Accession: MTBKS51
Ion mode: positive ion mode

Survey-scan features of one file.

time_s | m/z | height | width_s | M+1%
988 | 586.481 | 1.5e2 | 7 | -
988 | 793.555 | 1.5e2 | 10 | 52
988 | 534.475 | 1.4e2 | 8 | -
988 | 602.522 | 1.4e2 | 5 | -
988 | 508.461 | 1.3e2 | 6 | -
988 | 525.483 | 1.2e2 | 5 | -
988 | 790.593 | 8.8e1 | 11 | 59
988 | 516.424 | 8.7e1 | 6 | -
988 | 483.449 | 7.4e1 | 4 | -
988 | 802.611 | 6.9e1 | 7 | -
988 | 846.638 | 6.5e1 | 9 | -
988 | 469.435 | 6.1e1 | 4 | -
988 | 405.310 | 5.3e1 | 5 | -
988 | 378.289 | 3.7e1 | 3 | -
988 | 458.353 | 3.4e1 | 4 | -
989 | 568.565 | 1.2e2 | 26 | -
989 | 645.544 | 1.1e2 | 4 | -
989 | 558.465 | 1.1e2 | 6 | -
989 | 422.357 | 9.1e1 | 41 | -
989 | 377.295 | 8.8e1 | 4 | -
989 | 471.358 | 8.7e1 | 16 | -
989 | 716.543 | 6.6e1 | 8 | -
989 | 470.439 | 6.3e1 | 4 | -
989 | 809.535 | 6.0e1 | 5 | -
989 | 710.595 | 5.8e1 | 4 | -
989 | 402.283 | 5.6e1 | 5 | -
989 | 395.338 | 5.3e1 | 6 | -
989 | 336.290 | 5.1e1 | 4 | -
989 | 761.569 | 4.7e1 | 4 | 71
989 | 413.276 | 4.6e1 | 5 | -
989 | 139.985 | 4.3e1 | 6 | -
989 | 718.707 | 3.1e1 | 4 | -
989 | 566.549 | 1.5e2 | 7 | -
989 | 512.406 | 1.5e2 | 39 | -
989 | 581.519 | 1.4e2 | 4 | -
989 | 524.496 | 1.4e2 | 3 | -
989 | 569.480 | 1.4e2 | 4 | -
989 | 435.357 | 1.3e2 | 56 | -
989 | 426.392 | 6.0e1 | 3 | -
989 | 392.299 | 5.3e1 | 17 | -
989 | 507.339 | 4.8e1 | 4 | -
989 | 149.022 | 4.1e1 | 3 | -
990 | 615.484 | 1.5e2 | 3 | -
990 | 611.517 | 1.3e2 | 11 | -
990 | 749.539 | 1.2e2 | 10 | 62
990 | 635.565 | 1.2e2 | 5 | -
990 | 612.516 | 1.1e2 | 3 | -
990 | 488.388 | 9.4e1 | 10 | -
990 | 490.414 | 9.2e1 | 3 | -
990 | 429.304 | 7.7e1 | 8 | -
990 | 756.621 | 5.7e1 | 3 | -
990 | 368.306 | 5.5e1 | 3 | -
990 | 803.622 | 4.8e1 | 7 | -
990 | 606.576 | 1.3e2 | 7 | -
990 | 541.434 | 1.3e2 | 17 | -
990 | 510.475 | 1.2e2 | 6 | -
990 | 646.572 | 1.2e2 | 4 | -
990 | 642.538 | 1.2e2 | 24 | -
990 | 584.481 | 1.2e2 | 7 | -
990 | 367.300 | 9.3e1 | 41 | -
990 | 474.378 | 8.1e1 | 8 | -
990 | 422.356 | 7.7e1 | 7 | -
990 | 497.365 | 6.4e1 | 5 | -
990 | 413.372 | 5.6e1 | 14 | -
990 | 444.339 | 5.4e1 | 4 | -
990 | 804.605 | 4.4e1 | 7 | -
990 | 692.692 | 3.8e1 | 7 | -
990 | 810.539 | 3.1e1 | 4 | -
991 | 437.373 | 1.4e2 | 5 | -
991 | 602.537 | 1.3e2 | 6 | -
991 | 453.397 | 1.3e2 | 19 | -
991 | 583.482 | 1.1e2 | 6 | -
991 | 746.564 | 1.1e2 | 7 | 69
991 | 448.361 | 1.0e2 | 6 | -
991 | 618.574 | 1.0e2 | 9 | -
991 | 457.349 | 8.1e1 | 6 | -
991 | 765.510 | 8.0e1 | 7 | -
991 | 712.587 | 7.8e1 | 7 | -
991 | 709.582 | 6.5e1 | 9 | -
991 | 774.584 | 4.9e1 | 7 | -
991 | 406.331 | 4.4e1 | 4 | -
991 | 509.463 | 1.4e2 | 16 | -
991 | 546.474 | 1.3e2 | 13 | -
991 | 497.463 | 8.2e1 | 7 | -
991 | 457.340 | 7.4e1 | 7 | -
991 | 526.521 | 6.1e1 | 5 | -
991 | 102.089 | 6.0e1 | 10 | -
991 | 407.328 | 5.9e1 | 9 | -
991 | 498.487 | 5.7e1 | 7 | -
991 | 723.586 | 5.7e1 | 9 | -
991 | 607.274 | 4.3e1 | 3 | -
991 | 766.489 | 3.2e1 | 7 | -
992 | 749.530 | 1.5e2 | 7 | 47
992 | 686.543 | 1.3e2 | 9 | -
992 | 555.450 | 1.3e2 | 16 | -
992 | 705.507 | 1.2e2 | 5 | -
992 | 590.546 | 1.1e2 | 4 | -
992 | 647.564 | 1.1e2 | 3 | -
992 | 664.651 | 7.2e1 | 3 | -
992 | 660.635 | 7.0e1 | 3 | -
992 | 409.352 | 6.6e1 | 6 | -
992 | 713.584 | 6.6e1 | 5 | -
992 | 500.392 | 6.1e1 | 5 | -
992 | 732.565 | 5.8e1 | 6 | -
992 | 352.290 | 5.1e1 | 7 | -
992 | 509.366 | 4.5e1 | 5 | -
992 | 501.394 | 1.3e2 | 5 | -
992 | 643.513 | 1.0e2 | 6 | -
992 | 492.431 | 9.5e1 | 10 | -
992 | 469.423 | 9.1e1 | 4 | -
992 | 514.414 | 6.7e1 | 4 | -
992 | 652.535 | 6.4e1 | 5 | -
992 | 678.659 | 5.9e1 | 3 | -
992 | 581.578 | 5.9e1 | 5 | -
992 | 759.586 | 5.3e1 | 7 | -
992 | 349.276 | 4.3e1 | 5 | -
992 | 284.289 | 4.0e1 | 5 | -
992 | 142.097 | 3.6e1 | 6 | -
993 | 643.524 | 1.2e2 | 6 | -
993 | 686.533 | 1.1e2 | 7 | -
993 | 630.479 | 8.0e1 | 6 | -
993 | 446.340 | 7.9e1 | 8 | -
993 | 417.313 | 5.5e1 | 4 | -
993 | 336.287 | 5.2e1 | 6 | -
993 | 690.666 | 4.8e1 | 4 | -
993 | 748.575 | 4.2e1 | 4 | -
993 | 923.736 | 3.8e1 | 7 | -
993 | 538.507 | 1.4e2 | 3 | -
993 | 597.492 | 1.2e2 | 5 | -
993 | 629.507 | 1.2e2 | 11 | -
993 | 714.576 | 1.1e2 | 13 | -
993 | 554.548 | 9.6e1 | 6 | -
993 | 653.531 | 9.2e1 | 11 | -
993 | 421.343 | 8.6e1 | 14 | -
993 | 683.545 | 8.1e1 | 4 | -
993 | 726.589 | 6.6e1 | 3 | -
993 | 650.647 | 6.6e1 | 3 | -
993 | 738.621 | 4.4e1 | 5 | -
994 | 580.556 | 1.5e2 | 10 | -
994 | 438.376 | 1.4e2 | 41 | -
994 | 574.503 | 1.3e2 | 5 | -
994 | 560.481 | 1.2e2 | 4 | -
994 | 548.492 | 1.2e2 | 4 | -
994 | 544.453 | 1.1e2 | 10 | -
994 | 540.530 | 9.4e1 | 4 | -
994 | 697.560 | 8.3e1 | 9 | -
994 | 721.486 | 6.5e1 | 4 | -
994 | 217.100 | 6.3e1 | 11 | -
994 | 652.656 | 5.9e1 | 6 | -
994 | 667.573 | 5.6e1 | 4 | -
994 | 427.382 | 5.3e1 | 4 | -
994 | 498.494 | 5.0e1 | 8 | -
994 | 420.351 | 4.7e1 | 5 | -
994 | 610.170 | 3.6e1 | 5 | -
994 | 705.517 | 1.5e2 | 2 | 57
994 | 520.463 | 1.1e2 | 7 | -
994 | 443.325 | 1.1e2 | 14 | -
994 | 671.550 | 1.0e2 | 9 | -
994 | 644.588 | 8.2e1 | 6 | -
994 | 516.426 | 7.8e1 | 8 | -
994 | 353.283 | 4.5e1 | 5 | -
995 | 631.518 | 1.4e2 | 9 | -
995 | 735.453 | 1.1e2 | 6 | -
995 | 699.572 | 8.6e1 | 13 | -
995 | 920.700 | 4.4e1 | 9 | -
995 | 661.626 | 4.1e1 | 3 | -
995 | 455.382 | 1.4e2 | 3 | -
995 | 627.505 | 1.3e2 | 22 | -
995 | 655.533 | 1.2e2 | 9 | -
995 | 532.457 | 1.2e2 | 7 | -
995 | 453.323 | 5.6e1 | 4 | -
995 | 677.464 | 5.1e1 | 6 | -
995 | 398.346 | 4.6e1 | 4 | -
996 | 471.357 | 8.6e1 | 12 | -
996 | 688.650 | 5.3e1 | 8 | -
996 | 760.576 | 4.8e1 | 4 | -
996 | 670.554 | 1.4e2 | 17 | -
996 | 583.487 | 1.4e2 | 10 | -
996 | 467.413 | 1.4e2 | 21 | -
996 | 588.517 | 1.2e2 | 9 | -
996 | 629.516 | 1.2e2 | 6 | -
996 | 541.441 | 1.1e2 | 6 | -
996 | 640.549 | 1.1e2 | 10 | -
996 | 380.316 | 8.8e1 | 12 | -
996 | 711.586 | 7.5e1 | 3 | -
996 | 377.294 | 7.1e1 | 6 | -
996 | 371.275 | 6.3e1 | 5 | -
996 | 790.595 | 6.1e1 | 4 | -
996 | 382.323 | 4.0e1 | 2 | -
997 | 668.191 | 1.4e2 | 2 | -
997 | 595.497 | 1.2e2 | 4 | -
997 | 597.505 | 1.2e2 | 4 | -
997 | 687.570 | 9.6e1 | 11 | -
997 | 476.398 | 8.7e1 | 4 | -
997 | 728.592 | 8.5e1 | 3 | -
997 | 624.530 | 7.5e1 | 4 | -
997 | 756.623 | 6.9e1 | 4 | -
997 | 403.295 | 6.9e1 | 9 | -
997 | 514.424 | 6.3e1 | 4 | -
997 | 751.524 | 5.9e1 | 4 | -
